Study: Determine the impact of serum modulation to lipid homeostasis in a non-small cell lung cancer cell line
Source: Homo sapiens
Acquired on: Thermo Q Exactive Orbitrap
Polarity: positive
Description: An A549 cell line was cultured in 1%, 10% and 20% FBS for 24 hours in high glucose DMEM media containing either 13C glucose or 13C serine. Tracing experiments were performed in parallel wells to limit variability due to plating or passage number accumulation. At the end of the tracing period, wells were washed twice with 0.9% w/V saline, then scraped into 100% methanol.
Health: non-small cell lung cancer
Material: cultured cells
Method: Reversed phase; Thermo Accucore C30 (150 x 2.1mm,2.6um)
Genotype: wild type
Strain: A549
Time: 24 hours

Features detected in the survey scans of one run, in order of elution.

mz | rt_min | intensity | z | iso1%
556.534 | 23.49 | 2.9e5 | 1 | 39
934.764 | 23.49 | 2.5e5 | - | -
967.832 | 23.49 | 2.4e5 | 1 | 59
843.783 | 23.49 | 2.2e5 | 1 | 65
811.748 | 23.49 | 1.9e5 | - | -
823.788 | 23.49 | 1.5e5 | - | -
443.340 | 23.49 | 1.3e5 | - | -
919.846 | 23.50 | 1.1e6 | 1 | 49
904.796 | 23.50 | 8.8e5 | - | -
812.764 | 23.50 | 8.6e5 | - | -
860.769 | 23.50 | 2.4e5 | - | -
738.602 | 23.50 | 1.8e5 | - | -
916.774 | 23.50 | 1.7e5 | 1 | 67
910.754 | 23.50 | 1.5e5 | - | -
730.530 | 23.50 | 1.4e5 | - | -
957.799 | 23.50 | 1.3e5 | - | -
880.795 | 23.50 | 1.2e5 | - | -
920.789 | 23.50 | 1.1e5 | - | -
896.769 | 23.51 | 1.0e6 | 1 | 61
903.795 | 23.51 | 8.7e5 | - | -
883.806 | 23.51 | 2.8e5 | 1 | 69
904.734 | 23.51 | 2.4e5 | 1 | 52
874.776 | 23.51 | 1.9e5 | - | -
912.762 | 23.51 | 1.9e5 | 1 | 70
782.722 | 23.52 | 7.5e5 | 1 | 45
881.799 | 23.52 | 2.2e5 | 1 | 70
887.819 | 23.52 | 2.1e5 | - | -
853.777 | 23.52 | 1.2e5 | - | -
611.598 | 23.52 | 1.2e5 | - | -
1131.314 | 23.53 | 3.1e5 | 1 | 49
1031.863 | 23.53 | 1.9e5 | - | -
941.817 | 23.53 | 1.5e5 | - | -
1030.858 | 23.54 | 1.3e5 | - | -
1131.813 | 23.54 | 1.2e5 | 2 | 129
1128.314 | 23.55 | 2.8e5 | 2 | 87
889.796 | 23.55 | 1.8e5 | 1 | 59
1026.848 | 23.55 | 1.3e5 | 1 | 81
1032.867 | 23.56 | 1.5e5 | 1 | 63
936.801 | 23.61 | 1.2e5 | 1 | 80
913.796 | 23.67 | 1.7e5 | 1 | 49
